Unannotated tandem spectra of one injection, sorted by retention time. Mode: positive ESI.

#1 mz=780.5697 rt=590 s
mz 233.1716 i 100
mz 175.1264 i 82
mz 291.2142 i 63
mz 157.1243 i 60
mz 679.4526 i 56
mz 117.0874 i 49
mz 389.2503 i 44
mz 175.0899 i 43
mz 621.4208 i 42
mz 778.5811 i 42
mz 184.0713 i 39
mz 311.2926 i 38
mz 365.1350 i 37
mz 127.0729 i 34
mz 465.3805 i 33
mz 300.2701 i 33
mz 505.3256 i 32
mz 337.1024 i 32

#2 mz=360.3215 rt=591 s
mz 105.0289 i 100
mz 163.0724 i 67
mz 106.0328 i 14
mz 77.0396 i 12
mz 91.0498 i 8
mz 136.0421 i 7
mz 104.9619 i 6
mz 105.1411 i 5

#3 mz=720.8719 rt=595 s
mz 175.1288 i 100
mz 283.2606 i 93
mz 291.2179 i 39
mz 117.0867 i 37
mz 505.3315 i 30
mz 157.1189 i 29
mz 166.1268 i 29
mz 679.4601 i 27
mz 215.1438 i 26
mz 233.1721 i 24
mz 349.2548 i 24
mz 563.3703 i 22
mz 447.2974 i 21
mz 389.2479 i 21
mz 99.0758 i 19
mz 680.4534 i 19
mz 115.0692 i 19
mz 617.4618 i 17

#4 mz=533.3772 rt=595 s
mz 533.3840 i 100
mz 252.2689 i 13
mz 186.0684 i 12
mz 531.3744 i 12
mz 144.0490 i 7
mz 479.4229 i 7
mz 211.1221 i 6
mz 324.1734 i 6
mz 138.0481 i 6
mz 283.2607 i 6
mz 97.0313 i 6
mz 531.3094 i 6
mz 291.2621 i 5
mz 503.4961 i 5
mz 133.0942 i 5
mz 124.1178 i 5
mz 163.1423 i 5
mz 139.0533 i 5

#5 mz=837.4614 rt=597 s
mz 837.4578 i 100
mz 309.2736 i 60
mz 311.2894 i 25
mz 736.3999 i 18
mz 735.3929 i 14
mz 835.5974 i 13
mz 310.2812 i 12
mz 226.9433 i 12
mz 835.6677 i 11
mz 781.4171 i 10
mz 793.5188 i 8
mz 833.5204 i 8
mz 309.2312 i 7
mz 607.3680 i 7
mz 209.1345 i 7
mz 401.3170 i 7
mz 790.5684 i 7
mz 555.2872 i 6

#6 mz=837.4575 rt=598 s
mz 837.4603 i 100
mz 309.2789 i 40
mz 834.6950 i 15
mz 835.5431 i 12
mz 233.1751 i 9
mz 310.2824 i 9
mz 177.1045 i 9
mz 834.5851 i 8
mz 835.6958 i 7
mz 621.4195 i 7
mz 465.3454 i 7
mz 533.3817 i 7
mz 834.4834 i 6
mz 291.2220 i 6
mz 491.3689 i 6
mz 735.3931 i 6
mz 93.0636 i 6
mz 575.4339 i 6

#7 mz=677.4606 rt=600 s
mz 365.1330 i 100
mz 337.1033 i 73
mz 677.4524 i 43
mz 366.1373 i 23
mz 675.4569 i 11
mz 227.2014 i 8
mz 422.2224 i 7
mz 319.1870 i 7
mz 283.2627 i 6
mz 243.0943 i 6
mz 338.1047 i 6
mz 591.4585 i 6
mz 245.1456 i 5
mz 424.2266 i 5
mz 442.3063 i 5
mz 674.4760 i 5
mz 674.5378 i 5
mz 317.1700 i 5

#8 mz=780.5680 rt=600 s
mz 337.1029 i 100
mz 233.1706 i 97
mz 175.1292 i 81
mz 117.0858 i 39
mz 705.3950 i 37
mz 115.0725 i 37
mz 777.5104 i 35
mz 465.3399 i 34
mz 505.3347 i 32
mz 313.1877 i 30
mz 778.6252 i 30
mz 777.5793 i 29
mz 467.3517 i 28
mz 157.1246 i 27
mz 441.3058 i 26
mz 273.1874 i 25
mz 291.2144 i 25
mz 778.5049 i 25

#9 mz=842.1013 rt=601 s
mz 117.0860 i 100
mz 233.1713 i 88
mz 839.6662 i 67
mz 842.1071 i 66
mz 349.2573 i 62
mz 840.5699 i 59
mz 273.1849 i 57
mz 157.1195 i 56
mz 839.6290 i 53
mz 175.1308 i 51
mz 839.4620 i 50
mz 186.1201 i 47
mz 407.3061 i 46
mz 447.2908 i 45
mz 505.3369 i 42
mz 839.5697 i 41
mz 262.1902 i 39
mz 483.3521 i 37

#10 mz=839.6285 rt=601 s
mz 837.4642 i 100
mz 117.0865 i 79
mz 175.1300 i 58
mz 273.1844 i 48
mz 291.2117 i 47
mz 157.1211 i 38
mz 244.1676 i 32
mz 389.2581 i 32
mz 837.6815 i 29
mz 737.5054 i 28
mz 115.0718 i 28
mz 215.1627 i 26
mz 233.1732 i 25
mz 235.1585 i 22
mz 101.0893 i 22
mz 835.7046 i 19
mz 836.7000 i 19
mz 447.2910 i 19

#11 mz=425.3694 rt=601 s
mz 152.9923 i 100
mz 109.0965 i 80
mz 184.8875 i 71
mz 202.1600 i 51
mz 131.0909 i 46
mz 297.2289 i 42
mz 423.3443 i 41
mz 95.0798 i 40
mz 271.1999 i 40
mz 282.3206 i 38
mz 98.0998 i 38
mz 185.1293 i 35
mz 133.0677 i 34
mz 134.9823 i 34
mz 139.0666 i 34
mz 159.1108 i 33
mz 207.1342 i 33
mz 147.1093 i 32

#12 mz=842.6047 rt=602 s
mz 175.1307 i 100
mz 842.6089 i 74
mz 233.1743 i 57
mz 291.2135 i 49
mz 447.2907 i 44
mz 839.6586 i 36
mz 117.0872 i 36
mz 215.1419 i 34
mz 563.3828 i 33
mz 505.3321 i 30
mz 465.3368 i 27
mz 135.0968 i 27
mz 299.7266 i 26
mz 679.4697 i 26
mz 186.1225 i 23
mz 157.1202 i 23
mz 159.1366 i 23
mz 99.0757 i 22

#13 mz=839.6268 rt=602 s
mz 837.4633 i 100
mz 233.1718 i 55
mz 175.1311 i 50
mz 117.0867 i 35
mz 291.2144 i 24
mz 505.3333 i 24
mz 159.1324 i 23
mz 115.0714 i 21
mz 186.1202 i 21
mz 157.1185 i 18
mz 407.2961 i 17
mz 389.2491 i 17
mz 563.3687 i 17
mz 465.3464 i 16
mz 176.1337 i 16
mz 302.2072 i 15
mz 836.4878 i 14
mz 299.7283 i 14

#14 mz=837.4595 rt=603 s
mz 837.4622 i 100
mz 175.1288 i 25
mz 233.1703 i 19
mz 309.2778 i 18
mz 117.0869 i 18
mz 291.2138 i 14
mz 835.4815 i 11
mz 157.1183 i 9
mz 781.4020 i 6
mz 115.0690 i 5
mz 310.2770 i 5
mz 349.2549 i 5
mz 563.3774 i 5
mz 599.4353 i 5
mz 425.3086 i 5
mz 159.1341 i 5
mz 834.7106 i 4
mz 367.2685 i 4

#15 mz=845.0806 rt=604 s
mz 845.0795 i 100
mz 842.6027 i 45
mz 175.1289 i 39
mz 186.1195 i 38
mz 117.0869 i 36
mz 215.1420 i 27
mz 447.2920 i 27
mz 621.4163 i 26
mz 233.1723 i 26
mz 795.5452 i 26
mz 505.3329 i 24
mz 157.1190 i 24
mz 563.3773 i 23
mz 842.1023 i 22
mz 737.4986 i 18
mz 679.4639 i 17
mz 843.0942 i 16
mz 389.2534 i 16

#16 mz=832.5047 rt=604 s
mz 537.2687 i 100
mz 639.3347 i 52
mz 309.2780 i 49
mz 175.1299 i 36
mz 538.2693 i 26
mz 279.0839 i 25
mz 335.1474 i 20
mz 310.2821 i 18
mz 640.3346 i 18
mz 481.1974 i 18
mz 435.2000 i 18
mz 367.0253 i 16
mz 157.1173 i 14
mz 829.6108 i 14
mz 351.0656 i 13
mz 425.1223 i 9
mz 509.2000 i 9
mz 307.0743 i 9

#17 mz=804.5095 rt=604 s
mz 283.2597 i 100
mz 341.0112 i 75
mz 801.5531 i 38
mz 359.0231 i 37
mz 801.0314 i 34
mz 736.5328 i 23
mz 471.1429 i 20
mz 342.0127 i 20
mz 355.0224 i 18
mz 415.0881 i 17
mz 527.2074 i 16
mz 802.0175 i 16
mz 802.0480 i 16
mz 354.1556 i 15
mz 183.2041 i 15
mz 365.1317 i 14
mz 313.2023 i 13
mz 295.0088 i 13

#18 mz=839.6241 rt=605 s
mz 837.4567 i 100
mz 233.1707 i 51
mz 175.1288 i 49
mz 117.0863 i 33
mz 291.2142 i 27
mz 839.6194 i 24
mz 157.1187 i 20
mz 273.1857 i 18
mz 244.1624 i 17
mz 215.1408 i 17
mz 115.0717 i 16
mz 447.2876 i 15
mz 505.3301 i 15
mz 563.3735 i 15
mz 679.4553 i 14
mz 262.1923 i 13
mz 349.2524 i 13
mz 251.1822 i 12

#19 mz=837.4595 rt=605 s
mz 837.4572 i 100
mz 175.1295 i 36
mz 233.1719 i 26
mz 309.2737 i 21
mz 117.0876 i 18
mz 835.4776 i 15
mz 157.1187 i 11
mz 563.3734 i 9
mz 291.2156 i 9
mz 115.0703 i 9
mz 505.3326 i 8
mz 679.4586 i 8
mz 483.3510 i 7
mz 425.3060 i 6
mz 367.2667 i 6
mz 349.2543 i 6
mz 389.2506 i 6
mz 215.1623 i 6

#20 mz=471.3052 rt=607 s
mz 471.3058 i 100
mz 337.1017 i 17
mz 261.1046 i 17
mz 107.0832 i 11
mz 469.3824 i 9
mz 435.3829 i 8
mz 90.9722 i 8
mz 469.3236 i 7
mz 266.0179 i 6
mz 364.9532 i 6
mz 309.2772 i 6
mz 401.2927 i 5

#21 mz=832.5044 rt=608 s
mz 537.2702 i 100
mz 309.2763 i 96
mz 639.3377 i 78
mz 435.2002 i 34
mz 175.1294 i 33
mz 829.6446 i 31
mz 233.1748 i 31
mz 310.2820 i 28
mz 157.1191 i 27
mz 117.0857 i 27
mz 538.2702 i 24
mz 640.3366 i 21
mz 481.2016 i 19
mz 367.2704 i 19
mz 295.0097 i 18
mz 611.3447 i 17
mz 197.1118 i 17
mz 389.2474 i 16

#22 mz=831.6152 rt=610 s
mz 175.1301 i 100
mz 309.2735 i 100
mz 291.2117 i 94
mz 233.1690 i 91
mz 157.1217 i 73
mz 829.6380 i 69
mz 234.1760 i 68
mz 244.1630 i 61
mz 639.3342 i 59
mz 407.3067 i 55
mz 795.5438 i 51
mz 679.4617 i 50
mz 827.6199 i 47
mz 621.4180 i 43
mz 117.0871 i 42
mz 447.2902 i 42
mz 505.3486 i 41
mz 389.2473 i 38

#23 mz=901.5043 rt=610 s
mz 901.5025 i 100
mz 899.6851 i 9
mz 899.6011 i 8
mz 899.7580 i 6
mz 471.3586 i 5
mz 477.1393 i 5
mz 449.3204 i 4
mz 635.3397 i 4
mz 252.1553 i 4
mz 199.1752 i 4
mz 897.6068 i 4
mz 341.2695 i 4
mz 779.5071 i 4
mz 624.3612 i 4
mz 215.1029 i 3
mz 439.1037 i 3
mz 200.1473 i 3
mz 547.1982 i 3

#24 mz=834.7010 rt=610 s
mz 309.2775 i 100
mz 175.1294 i 47
mz 117.0869 i 30
mz 310.2819 i 27
mz 233.1721 i 25
mz 505.3315 i 19
mz 115.0719 i 17
mz 447.2949 i 17
mz 537.2678 i 13
mz 367.2715 i 13
mz 291.2122 i 12
mz 407.2984 i 12
mz 563.3755 i 11
mz 796.5377 i 9
mz 831.5671 i 9
mz 795.5435 i 8
mz 497.3214 i 8
mz 621.4152 i 7

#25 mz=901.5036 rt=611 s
mz 901.5074 i 100
mz 184.0660 i 7
mz 898.6477 i 7
mz 377.9946 i 7
mz 284.2629 i 6
mz 339.1955 i 5
mz 897.6271 i 5
mz 899.6474 i 4
mz 199.1344 i 4
mz 218.1242 i 4
mz 615.4753 i 4
mz 471.3417 i 4
mz 222.1167 i 4
mz 898.6034 i 4
mz 264.1746 i 4
mz 670.9072 i 4
mz 255.0926 i 4
mz 363.0821 i 4

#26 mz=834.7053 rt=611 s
mz 309.2768 i 100
mz 310.2813 i 34
mz 233.1707 i 24
mz 175.1294 i 24
mz 291.2135 i 23
mz 117.0854 i 21
mz 834.7004 i 17
mz 115.0709 i 16
mz 832.5820 i 10
mz 215.1600 i 10
mz 563.3782 i 10
mz 639.3425 i 10
mz 465.3367 i 10
mz 679.4625 i 10
mz 832.6341 i 9
mz 538.2669 i 9
mz 157.1180 i 8
mz 273.1906 i 8

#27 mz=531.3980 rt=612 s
mz 275.1592 i 100
mz 531.3990 i 21
mz 261.1424 i 19
mz 276.1656 i 11
mz 529.3659 i 8
mz 277.1562 i 8
mz 233.1100 i 8
mz 465.3633 i 8
mz 528.4352 i 6
mz 267.2541 i 5
mz 177.1225 i 5
mz 474.2975 i 5
mz 193.1166 i 5
mz 91.0518 i 5
mz 95.0414 i 5
mz 175.1409 i 5
mz 159.1216 i 5
mz 275.7183 i 5

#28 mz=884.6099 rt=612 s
mz 884.6080 i 100
mz 573.4116 i 10
mz 882.6866 i 7
mz 881.6012 i 5
mz 452.0635 i 5
mz 880.5978 i 5
mz 881.6520 i 4
mz 880.7394 i 4
mz 785.5120 i 4
mz 101.0599 i 4
mz 117.0886 i 4
mz 882.6238 i 4
mz 116.1155 i 4
mz 252.2414 i 3
mz 451.3542 i 3
mz 755.6048 i 3
mz 350.1233 i 3
mz 365.0687 i 3

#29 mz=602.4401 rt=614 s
mz 602.4326 i 100
mz 225.0731 i 72
mz 317.1686 i 48
mz 319.1877 i 31
mz 318.1734 i 30
mz 490.3079 i 27
mz 345.2031 i 26
mz 599.4161 i 26
mz 347.2201 i 22
mz 600.4191 i 22
mz 433.2525 i 22
mz 207.0560 i 18
mz 411.2601 i 13
mz 365.1323 i 13
mz 297.2793 i 13
mz 281.1317 i 11
mz 320.2072 i 10
mz 489.2953 i 10

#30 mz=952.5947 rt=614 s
mz 884.6083 i 100
mz 885.6064 i 49
mz 906.6010 i 17
mz 886.6060 i 14
mz 849.4478 i 8
mz 949.5177 i 6
mz 907.5971 i 6
mz 607.4400 i 6
mz 952.6065 i 6
mz 884.5162 i 5
mz 279.2285 i 4
mz 949.7759 i 4
mz 950.6668 i 4
mz 950.5148 i 4
mz 176.1109 i 4
mz 908.6320 i 4
mz 948.7036 i 4
mz 885.5178 i 4

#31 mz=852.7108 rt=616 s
mz 283.2590 i 100
mz 852.7110 i 29
mz 284.2639 i 15
mz 133.0811 i 12
mz 255.2356 i 8
mz 265.2138 i 7
mz 850.6255 i 7
mz 199.1681 i 7
mz 184.2109 i 7
mz 178.1158 i 6
mz 285.2574 i 6
mz 850.4784 i 6
mz 139.1430 i 5
mz 175.1256 i 5
mz 283.1922 i 5
mz 109.0213 i 5
mz 850.5322 i 5
mz 227.1263 i 5

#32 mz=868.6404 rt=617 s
mz 522.5125 i 100
mz 521.5067 i 84
mz 846.6154 i 60
mz 175.1275 i 52
mz 215.1445 i 43
mz 523.5139 i 30
mz 847.6155 i 30
mz 868.6360 i 25
mz 233.1739 i 23
mz 539.5140 i 23
mz 291.2139 i 23
mz 157.1195 i 22
mz 853.5797 i 21
mz 520.5052 i 20
mz 389.2560 i 20
mz 685.5557 i 20
mz 265.2675 i 19
mz 117.0983 i 18

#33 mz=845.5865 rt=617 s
mz 845.5784 i 100
mz 844.0804 i 51
mz 843.5821 i 50
mz 842.0955 i 48
mz 117.0865 i 41
mz 843.1030 i 38
mz 842.5883 i 37
mz 302.2044 i 35
mz 621.4154 i 34
mz 447.3129 i 30
mz 841.5981 i 30
mz 175.1276 i 29
mz 505.3262 i 27
mz 273.1862 i 24
mz 233.1688 i 23
mz 622.4183 i 22
mz 563.3721 i 22
mz 679.4661 i 22

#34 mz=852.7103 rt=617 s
mz 283.2605 i 100
mz 852.7118 i 21
mz 284.2652 i 18
mz 849.6085 i 8
mz 849.6921 i 6
mz 850.6361 i 6
mz 723.4838 i 5
mz 95.0835 i 5
mz 193.1698 i 5
mz 237.1502 i 5
mz 111.1131 i 5
mz 621.3542 i 5
mz 463.3034 i 5
mz 850.4918 i 5
mz 313.2002 i 4
mz 321.2219 i 4
mz 387.2327 i 4
mz 277.2094 i 4

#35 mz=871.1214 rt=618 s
mz 117.0868 i 100
mz 175.1298 i 75
mz 233.1721 i 74
mz 157.1192 i 73
mz 871.1157 i 62
mz 215.1370 i 52
mz 291.2101 i 48
mz 868.6449 i 45
mz 115.0710 i 41
mz 869.1401 i 37
mz 349.2543 i 34
mz 679.4581 i 34
mz 505.3336 i 29
mz 621.4151 i 28
mz 425.3123 i 27
mz 264.1745 i 26
mz 389.2479 i 24
mz 176.1334 i 23

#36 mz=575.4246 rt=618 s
mz 319.1853 i 100
mz 575.4219 i 57
mz 317.1673 i 28
mz 320.1888 i 26
mz 573.4055 i 11
mz 337.1005 i 10
mz 181.1038 i 9
mz 163.1488 i 7
mz 289.1419 i 6
mz 165.0852 i 6
mz 228.2087 i 5
mz 283.2530 i 5
mz 209.1112 i 5
mz 519.3919 i 5
mz 138.1317 i 4
mz 243.0892 i 4
mz 131.0811 i 4
mz 318.1462 i 4

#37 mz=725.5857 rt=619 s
mz 725.5835 i 100
mz 283.2602 i 24
mz 447.2910 i 24
mz 679.4548 i 14
mz 409.2596 i 12
mz 233.1093 i 11
mz 233.1750 i 10
mz 439.3113 i 10
mz 622.4124 i 10
mz 175.1282 i 10
mz 564.3851 i 9
mz 505.3284 i 9
mz 438.7896 i 9
mz 149.1282 i 9
mz 331.2076 i 9
mz 398.3902 i 8
mz 563.3752 i 8
mz 314.1958 i 8

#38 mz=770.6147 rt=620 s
mz 770.6180 i 100
mz 199.1663 i 17
mz 260.2351 i 16
mz 767.5659 i 11
mz 311.3008 i 11
mz 513.3477 i 10
mz 459.3484 i 10
mz 365.1300 i 9
mz 97.0941 i 9
mz 518.3885 i 9
mz 337.0934 i 9
mz 363.0761 i 9
mz 147.1162 i 8
mz 767.8533 i 8
mz 768.4992 i 8
mz 109.0955 i 8
mz 227.1403 i 8
mz 95.0836 i 7

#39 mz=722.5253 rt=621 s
mz 283.2596 i 100
mz 720.6351 i 57
mz 233.1733 i 34
mz 175.1287 i 31
mz 117.0880 i 29
mz 720.5275 i 21
mz 284.2647 i 17
mz 291.2166 i 16
mz 719.4874 i 15
mz 244.1621 i 14
mz 87.0410 i 14
mz 157.1205 i 14
mz 371.2345 i 14
mz 226.9472 i 14
mz 447.2853 i 13
mz 409.2660 i 11
mz 429.2907 i 10
mz 273.1766 i 10

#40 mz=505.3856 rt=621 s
mz 505.3818 i 100
mz 219.0952 i 13
mz 503.4178 i 10
mz 149.0571 i 8
mz 107.0784 i 8
mz 285.1288 i 7
mz 111.0762 i 7
mz 133.0617 i 7
mz 366.1452 i 6
mz 325.3067 i 6
mz 345.1569 i 6
mz 166.1644 i 6
mz 365.1574 i 6
mz 337.1000 i 5

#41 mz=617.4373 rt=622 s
mz 617.4384 i 100
mz 333.1628 i 32
mz 615.4393 i 25
mz 614.4591 i 18
mz 614.4340 i 14
mz 331.1459 i 10
mz 312.2946 i 10
mz 502.3211 i 8
mz 334.1778 i 8
mz 269.2173 i 7
mz 166.1251 i 7
mz 264.2639 i 7
mz 335.1822 i 7
mz 335.2185 i 6
mz 308.1096 i 6
mz 309.2751 i 6
mz 311.2957 i 6
mz 211.0985 i 6

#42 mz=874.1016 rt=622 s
mz 874.1039 i 100
mz 871.6252 i 64
mz 871.1216 i 55
mz 186.1210 i 43
mz 872.1243 i 34
mz 244.1638 i 29
mz 273.1852 i 27
mz 302.2041 i 26
mz 157.1184 i 21
mz 621.4118 i 20
mz 117.0869 i 18
mz 679.4577 i 18
mz 447.2927 i 17
mz 215.1420 i 16
mz 505.3343 i 16
mz 175.1290 i 15
mz 233.1722 i 15
mz 563.3716 i 14

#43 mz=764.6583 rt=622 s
mz 283.2596 i 100
mz 284.2652 i 29
mz 764.6561 i 13
mz 285.2672 i 5
mz 283.3173 i 4
mz 177.1113 i 4
mz 761.5867 i 4
mz 183.1012 i 3
mz 133.0819 i 3
mz 325.2087 i 3
mz 365.1402 i 3
mz 729.5078 i 3
mz 106.0724 i 3
mz 183.2061 i 3
mz 648.4251 i 2
mz 715.5329 i 2
mz 761.5268 i 2
mz 762.5848 i 2

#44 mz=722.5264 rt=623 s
mz 283.2605 i 100
mz 720.6287 i 44
mz 233.1738 i 21
mz 284.2632 i 17
mz 157.1190 i 16
mz 175.1277 i 16
mz 117.0846 i 14
mz 411.3689 i 14
mz 447.2906 i 13
mz 720.5246 i 9
mz 226.9467 i 9
mz 99.0773 i 9
mz 722.5228 i 8
mz 621.4079 i 8
mz 313.1984 i 8
mz 505.3419 i 8
mz 679.4550 i 8
mz 291.2143 i 8

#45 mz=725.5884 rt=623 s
mz 725.5905 i 100
mz 233.1732 i 20
mz 284.2650 i 12
mz 447.2962 i 11
mz 679.4675 i 11
mz 723.5493 i 11
mz 117.0866 i 10
mz 157.1192 i 9
mz 283.2592 i 8
mz 285.2797 i 8
mz 721.5465 i 8
mz 680.4677 i 7
mz 409.7634 i 7
mz 175.1293 i 7
mz 563.3862 i 7
mz 721.6419 i 6
mz 487.3181 i 5
mz 293.1851 i 5

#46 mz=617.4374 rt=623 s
mz 617.4379 i 100
mz 614.4346 i 49
mz 333.1618 i 48
mz 615.4313 i 47
mz 335.1809 i 17
mz 615.5796 i 13
mz 503.3106 i 12
mz 177.0957 i 11
mz 614.3834 i 10
mz 331.1506 i 10
mz 334.1612 i 10
mz 255.2201 i 9
mz 311.2918 i 9
mz 217.1931 i 9
mz 217.1591 i 8
mz 361.2181 i 8
mz 307.0914 i 8
mz 446.2885 i 8

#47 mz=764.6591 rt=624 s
mz 283.2606 i 100
mz 284.2635 i 14
mz 764.6603 i 14
mz 761.5317 i 4
mz 762.5811 i 3
mz 143.1091 i 2
mz 337.1027 i 2
mz 255.2276 i 2
mz 190.0239 i 2
mz 405.3492 i 2
mz 285.2617 i 2
mz 416.3426 i 2
mz 89.0548 i 2
mz 163.1111 i 2
mz 331.1848 i 2
mz 177.1077 i 2
mz 315.2817 i 2
mz 265.2112 i 2

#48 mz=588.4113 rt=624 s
mz 447.2873 i 100
mz 175.1281 i 65
mz 438.2921 i 45
mz 505.3348 i 44
mz 389.2457 i 39
mz 586.4564 i 38
mz 564.3915 i 34
mz 233.1717 i 31
mz 115.0706 i 31
mz 117.0874 i 31
mz 317.1634 i 30
mz 563.3754 i 29
mz 585.4574 i 29
mz 409.2499 i 28
mz 371.2696 i 25
mz 453.3650 i 24
mz 313.1920 i 21
mz 307.1838 i 20

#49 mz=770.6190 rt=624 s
mz 770.6216 i 100
mz 199.1645 i 29
mz 337.1012 i 19
mz 768.5805 i 16
mz 233.1716 i 16
mz 365.1306 i 11
mz 184.0715 i 11
mz 115.0732 i 11
mz 333.2060 i 10
mz 284.2626 i 10
mz 360.2297 i 10
mz 151.1025 i 9
mz 233.0713 i 9
mz 195.1327 i 9
mz 299.2279 i 9
mz 293.2184 i 9
mz 325.2607 i 9
mz 244.1877 i 9

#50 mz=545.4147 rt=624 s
mz 261.1421 i 100
mz 545.4109 i 51
mz 337.1054 i 25
mz 262.1533 i 16
mz 151.0683 i 10
mz 134.0765 i 8
mz 259.1222 i 8
mz 253.1212 i 7
mz 192.1011 i 6
mz 237.2204 i 6
mz 125.0887 i 5
mz 283.2589 i 5
mz 138.0939 i 5
mz 221.1366 i 5
mz 479.2543 i 5
mz 235.1262 i 5
mz 233.1060 i 5
mz 263.1749 i 5

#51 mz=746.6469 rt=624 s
mz 309.2755 i 100
mz 311.2908 i 23
mz 310.2792 i 16
mz 337.1091 i 10
mz 743.5582 i 9
mz 743.5051 i 8
mz 111.1133 i 7
mz 487.3053 i 6
mz 744.5260 i 6
mz 293.1836 i 5
mz 272.2550 i 5
mz 177.1616 i 5
mz 247.2066 i 5
mz 577.3794 i 5
mz 661.4411 i 5
mz 158.1207 i 4
mz 583.9049 i 4
mz 564.5331 i 4

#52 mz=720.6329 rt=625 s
mz 283.2610 i 100
mz 720.6310 i 34
mz 284.2649 i 18
mz 175.1326 i 16
mz 233.1695 i 13
mz 389.2428 i 9
mz 717.5067 i 9
mz 563.3732 i 8
mz 157.1190 i 8
mz 117.0845 i 7
mz 411.3590 i 7
mz 718.5108 i 6
mz 115.0723 i 6
mz 244.1605 i 5
mz 226.9506 i 5
mz 337.1026 i 4
mz 506.3336 i 4
mz 289.2516 i 4

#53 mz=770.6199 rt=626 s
mz 770.6163 i 100
mz 768.6348 i 11
mz 260.2383 i 10
mz 768.5073 i 9
mz 283.2631 i 9
mz 337.0898 i 8
mz 552.3472 i 7
mz 247.1779 i 7
mz 135.0994 i 7
mz 767.5856 i 7
mz 608.5588 i 7
mz 196.0981 i 6
mz 95.0808 i 6
mz 109.1013 i 6
mz 298.0158 i 6
mz 116.0394 i 6
mz 515.3713 i 6
mz 139.1458 i 5

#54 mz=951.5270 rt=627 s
mz 951.5286 i 100
mz 884.6002 i 24
mz 949.5343 i 24
mz 885.6074 i 16
mz 948.7290 i 11
mz 949.6934 i 10
mz 874.0866 i 10
mz 947.7104 i 7
mz 873.6127 i 7
mz 309.2761 i 6
mz 948.5948 i 6
mz 949.7685 i 6
mz 319.9644 i 5
mz 390.2576 i 5
mz 607.4707 i 5
mz 351.2933 i 5
mz 949.6417 i 5
mz 243.1846 i 5

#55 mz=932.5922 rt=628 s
mz 413.0330 i 100
mz 395.0205 i 93
mz 469.0978 i 64
mz 525.1557 i 53
mz 523.1395 i 37
mz 655.2941 i 30
mz 414.0312 i 28
mz 526.1556 i 26
mz 393.0097 i 26
mz 581.2264 i 25
mz 711.3495 i 24
mz 470.1024 i 23
mz 411.0220 i 20
mz 663.3315 i 19
mz 467.0779 i 18
mz 396.0239 i 17
mz 709.3432 i 17
mz 841.5145 i 14

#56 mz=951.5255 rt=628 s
mz 951.5226 i 100
mz 884.5925 i 27
mz 949.5355 i 24
mz 309.2723 i 11
mz 949.6809 i 11
mz 947.7017 i 9
mz 874.0905 i 8
mz 885.6268 i 8
mz 265.1815 i 7
mz 207.1339 i 7
mz 155.0679 i 7
mz 895.4466 i 6
mz 425.2809 i 6
mz 947.5271 i 6
mz 175.1240 i 6
mz 886.5991 i 6
mz 186.1229 i 6
mz 336.2127 i 6

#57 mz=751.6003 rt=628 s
mz 751.6023 i 100
mz 227.1985 i 93
mz 309.2766 i 15
mz 311.2895 i 15
mz 749.5876 i 14
mz 312.2944 i 9
mz 235.0516 i 6
mz 227.2643 i 6
mz 200.8821 i 6
mz 417.2682 i 5
mz 281.2423 i 5
mz 744.1066 i 5
mz 429.2950 i 5
mz 685.4955 i 5
mz 291.1873 i 5
mz 330.2141 i 5
mz 123.0979 i 5
mz 163.1467 i 5

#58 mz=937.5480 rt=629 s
mz 937.5488 i 100
mz 935.5320 i 27
mz 395.0221 i 4
mz 413.0353 i 3
mz 396.0256 i 3
mz 525.1524 i 2
mz 469.0930 i 2
mz 712.3572 i 2
mz 414.0417 i 2
mz 526.1595 i 1
mz 470.1072 i 1
mz 881.4903 i 1
mz 307.2668 i 1
mz 768.4224 i 1
mz 656.3083 i 1
mz 582.2210 i 1
mz 711.3461 i 1
mz 874.1025 i 1

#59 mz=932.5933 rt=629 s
mz 413.0348 i 100
mz 469.0988 i 91
mz 525.1573 i 75
mz 395.0235 i 61
mz 711.3588 i 32
mz 523.1489 i 31
mz 467.0858 i 28
mz 655.2939 i 28
mz 841.4957 i 28
mz 526.1650 i 25
mz 581.2189 i 24
mz 411.0227 i 24
mz 393.0088 i 18
mz 470.0992 i 16
mz 396.0279 i 16
mz 414.0347 i 15
mz 582.2205 i 15
mz 712.3438 i 13

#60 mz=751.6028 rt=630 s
mz 751.6041 i 100
mz 227.1977 i 67
mz 311.2917 i 24
mz 309.2808 i 13
mz 228.1981 i 12
mz 312.2946 i 12
mz 310.2784 i 11
mz 343.2234 i 7
mz 293.2045 i 6
mz 749.6080 i 6
mz 749.6650 i 6
mz 497.3583 i 6
mz 155.1015 i 6
mz 263.2315 i 6
mz 331.2226 i 6
mz 176.1053 i 6
mz 323.1542 i 5
mz 153.0888 i 5

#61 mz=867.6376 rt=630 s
mz 233.1716 i 100
mz 175.1301 i 100
mz 117.0863 i 74
mz 157.1200 i 50
mz 291.2155 i 48
mz 273.1846 i 44
mz 447.2922 i 39
mz 244.1640 i 38
mz 349.2560 i 37
mz 215.1427 i 32
mz 186.1227 i 28
mz 302.2036 i 27
mz 407.2969 i 27
mz 563.3743 i 27
mz 270.7084 i 25
mz 99.0752 i 25
mz 159.1346 i 23
mz 331.2286 i 23

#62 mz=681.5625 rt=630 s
mz 365.1340 i 100
mz 681.5598 i 57
mz 337.1013 i 50
mz 366.1364 i 22
mz 338.1149 i 11
mz 679.5357 i 9
mz 199.1670 i 8
mz 367.1308 i 5
mz 165.1268 i 4
mz 327.2079 i 4
mz 493.3833 i 4
mz 617.4225 i 3
mz 401.2343 i 3
mz 161.1284 i 3
mz 445.2521 i 3
mz 283.2127 i 3
mz 678.5770 i 3
mz 679.6205 i 3

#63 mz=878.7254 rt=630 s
mz 874.6050 i 100
mz 875.1008 i 64
mz 309.2780 i 44
mz 878.7258 i 33
mz 874.0992 i 23
mz 875.5943 i 19
mz 310.2843 i 18
mz 876.1036 i 15
mz 117.0867 i 9
mz 365.1239 i 7
mz 583.9120 i 6
mz 505.3327 i 6
mz 338.1019 i 6
mz 133.0808 i 6
mz 226.9477 i 6
mz 669.4402 i 5
mz 353.3059 i 5
mz 875.5036 i 5

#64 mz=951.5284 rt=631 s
mz 951.5291 i 100
mz 949.5602 i 24
mz 884.5987 i 13
mz 885.6124 i 11
mz 873.5908 i 7
mz 874.0911 i 7
mz 949.7363 i 6
mz 312.2456 i 6
mz 947.6522 i 6
mz 158.0892 i 5
mz 947.7597 i 5
mz 309.2751 i 5
mz 705.9088 i 5
mz 427.2744 i 4
mz 948.6239 i 4
mz 597.2740 i 4
mz 207.0881 i 4
mz 754.4146 i 4

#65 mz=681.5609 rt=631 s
mz 365.1322 i 100
mz 681.5601 i 61
mz 337.1033 i 60
mz 366.1374 i 39
mz 199.1653 i 19
mz 338.1016 i 12
mz 367.1365 i 10
mz 679.6051 i 8
mz 679.5513 i 7
mz 678.5776 i 6
mz 124.0720 i 5
mz 221.1483 i 4
mz 279.1356 i 4
mz 401.2242 i 4
mz 371.2650 i 4
mz 678.6187 i 4
mz 399.2401 i 4
mz 134.1035 i 4

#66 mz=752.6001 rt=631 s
mz 752.6049 i 100
mz 311.2924 i 27
mz 227.1987 i 26
mz 750.5510 i 18
mz 749.5859 i 14
mz 230.1440 i 13
mz 687.5060 i 11
mz 134.1131 i 11
mz 187.1462 i 11
mz 193.1207 i 10
mz 233.0616 i 10
mz 383.2427 i 10
mz 228.1984 i 10
mz 392.8941 i 10
mz 235.1818 i 10
mz 109.0997 i 9
mz 356.3018 i 9
mz 690.5276 i 9

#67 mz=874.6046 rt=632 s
mz 874.6068 i 100
mz 871.1179 i 69
mz 872.1262 i 65
mz 871.6219 i 65
mz 186.1209 i 33
mz 872.6106 i 31
mz 302.2078 i 31
mz 117.0858 i 30
mz 679.4553 i 29
mz 233.1719 i 28
mz 505.3296 i 27
mz 244.1648 i 27
mz 157.1173 i 27
mz 563.3800 i 26
mz 621.4172 i 25
mz 215.1441 i 24
mz 389.2456 i 23
mz 447.2890 i 21

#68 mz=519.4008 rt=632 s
mz 235.1282 i 100
mz 519.4019 i 17
mz 236.1294 i 15
mz 93.0671 i 6
mz 135.0770 i 5
mz 235.2458 i 4
mz 454.3771 i 4
mz 517.3995 i 4
mz 224.1040 i 4
mz 262.8360 i 3
mz 234.1136 i 3
mz 338.1063 i 3

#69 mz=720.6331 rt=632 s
mz 283.2607 i 100
mz 284.2636 i 25
mz 720.6287 i 13
mz 389.2502 i 6
mz 505.3452 i 5
mz 233.1705 i 5
mz 718.4865 i 5
mz 563.3818 i 4
mz 155.1025 i 4
mz 337.0976 i 4
mz 215.1608 i 4
mz 679.4728 i 3
mz 184.0732 i 3
mz 655.4755 i 3
mz 351.2270 i 3
mz 447.2850 i 3
mz 365.3359 i 3
mz 241.1426 i 3

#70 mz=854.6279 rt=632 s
mz 854.6329 i 100
mz 157.1172 i 30
mz 175.1281 i 22
mz 279.1752 i 22
mz 283.2611 i 20
mz 215.1602 i 16
mz 203.1214 i 16
mz 389.2502 i 16
mz 417.2448 i 15
mz 447.2826 i 15
mz 679.4593 i 14
mz 99.0758 i 13
mz 226.9474 i 13
mz 737.4962 i 12
mz 87.0391 i 11
mz 137.1057 i 10
mz 145.0865 i 10
mz 284.2903 i 10

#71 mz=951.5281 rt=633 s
mz 951.5342 i 100
mz 949.5504 i 39
mz 886.6266 i 13
mz 323.2603 i 9
mz 884.6189 i 9
mz 885.6060 i 9
mz 949.7162 i 8
mz 947.6784 i 7
mz 244.1609 i 7
mz 215.0867 i 7
mz 177.1050 i 7
mz 283.2561 i 6
mz 467.1075 i 6
mz 493.2197 i 6
mz 175.1305 i 6
mz 141.1568 i 6
mz 567.4495 i 5
mz 309.2776 i 5

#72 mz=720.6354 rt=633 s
mz 283.2610 i 100
mz 284.2667 i 19
mz 717.4884 i 11
mz 720.6374 i 10
mz 389.2487 i 9
mz 718.4940 i 7
mz 285.2596 i 6
mz 233.1695 i 6
mz 241.1920 i 5
mz 283.1802 i 5
mz 291.2120 i 4
mz 175.1294 i 4
mz 447.3043 i 4
mz 238.0800 i 3
mz 154.0939 i 3
mz 505.3396 i 3
mz 651.5720 i 3
mz 215.1388 i 3

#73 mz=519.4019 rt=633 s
mz 235.1278 i 100
mz 519.3967 i 35
mz 236.1326 i 13
mz 147.0205 i 9
mz 133.0973 i 9
mz 261.1380 i 7
mz 189.0275 i 7
mz 131.1136 i 7
mz 165.0955 i 6
mz 453.3606 i 6
mz 87.9759 i 6
mz 256.2301 i 6
mz 517.4220 i 5
mz 204.0984 i 5
mz 284.2599 i 5
mz 302.0588 i 5
mz 233.1110 i 5
mz 478.3521 i 5

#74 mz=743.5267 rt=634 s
mz 309.2770 i 100
mz 741.5849 i 33
mz 117.0873 i 24
mz 273.1800 i 17
mz 679.4531 i 17
mz 743.5217 i 17
mz 175.1307 i 15
mz 741.5066 i 14
mz 349.2600 i 12
mz 234.1731 i 10
mz 331.2307 i 9
mz 115.0741 i 9
mz 621.4193 i 9
mz 248.1622 i 9
mz 505.3299 i 9
mz 227.1298 i 9
mz 235.1793 i 8
mz 397.3907 i 8

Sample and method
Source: Homo sapiens
Instrument: maXis
Study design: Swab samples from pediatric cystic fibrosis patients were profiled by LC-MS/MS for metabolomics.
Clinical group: pediatric cystic fibrosis
Method: maXis LC-MS/MS
Title: Pediatric CF samples
Repository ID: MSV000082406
